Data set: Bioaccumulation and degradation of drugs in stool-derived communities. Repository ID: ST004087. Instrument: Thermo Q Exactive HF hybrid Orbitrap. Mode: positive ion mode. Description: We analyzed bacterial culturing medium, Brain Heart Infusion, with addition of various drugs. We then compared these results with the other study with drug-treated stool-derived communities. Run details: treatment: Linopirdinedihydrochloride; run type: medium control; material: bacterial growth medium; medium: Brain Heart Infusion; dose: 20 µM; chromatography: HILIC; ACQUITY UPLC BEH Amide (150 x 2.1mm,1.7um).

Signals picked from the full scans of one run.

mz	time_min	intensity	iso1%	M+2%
322.1748	3.18	4.6e5	32	-
107.0705	3.19	8.5e5	-	-
260.8052	3.20	3.7e5	49	-
90.0553	3.21	2.9e6	-	-
391.2058	3.21	5.0e5	-	-
118.0653	3.21	2.1e6	-	-
86.0969	3.22	3.7e6	-	-
81.0174	3.26	1.1e6	-	-
118.0653	3.26	2.2e6	-	-
61.0402	3.28	9.0e5	-	-
167.0128	3.29	8.1e5	-	-
129.1387	3.29	3.8e5	-	-
125.9864	3.29	9.6e5	-	-
81.0174	3.31	1.3e6	-	-
90.0553	3.32	3.1e6	-	-
84.9601	3.33	3.4e5	-	-
214.0991	3.33	3.4e5	-	-
118.0653	3.35	2.4e6	-	-
74.0969	3.35	1.7e6	-	-
95.0495	3.35	6.5e5	-	-
214.1013	3.35	4.0e5	-	-
72.0813	3.36	1.7e6	-	-
61.0402	3.36	1.1e6	-	-
159.9692	3.36	6.7e5	-	-
113.9639	3.36	5.6e5	-	-
214.0800	3.36	4.3e5	-	-
118.0653	3.38	2.2e6	-	-
90.0553	3.41	2.9e6	-	-
118.0653	3.42	2.4e6	-	-
81.0174	3.42	1.4e6	-	-
242.9825	3.42	6.3e5	-	-
61.0402	3.42	1.2e6	-	-
107.0705	3.42	1.2e6	-	-
214.1017	3.42	4.1e5	-	-
60.0449	3.46	1.7e6	-	-
81.0174	3.46	1.3e6	-	-
90.0553	3.47	2.7e6	-	-
74.0969	3.47	1.6e6	-	-
114.0916	3.48	1.5e6	-	-
81.0174	3.48	1.1e6	-	-
72.0813	3.49	1.7e6	-	-
90.0553	3.51	2.9e6	-	-
118.0653	3.52	2.3e6	-	-
72.0813	3.54	1.6e6	-	-
88.1124	3.54	5.8e5	-	-
100.0760	3.58	1.2e6	-	-
102.1280	3.59	9.7e5	-	-
61.0402	3.60	1.4e6	-	-
90.0553	3.61	2.7e6	-	-
537.5357	3.63	4.9e5	33	-
107.0705	3.63	1.1e6	-	-
60.0449	3.64	1.7e6	-	-
74.0969	3.64	1.4e6	-	-
84.0812	3.66	6.6e5	-	-
102.1280	3.67	1.1e6	-	-
118.0654	3.70	2.1e6	-	-
90.0553	3.71	2.5e6	-	-
60.0449	3.73	2.2e6	-	-
90.0553	3.75	2.4e6	-	-
84.0812	3.75	9.8e5	-	-
107.0705	3.77	1.0e6	-	-
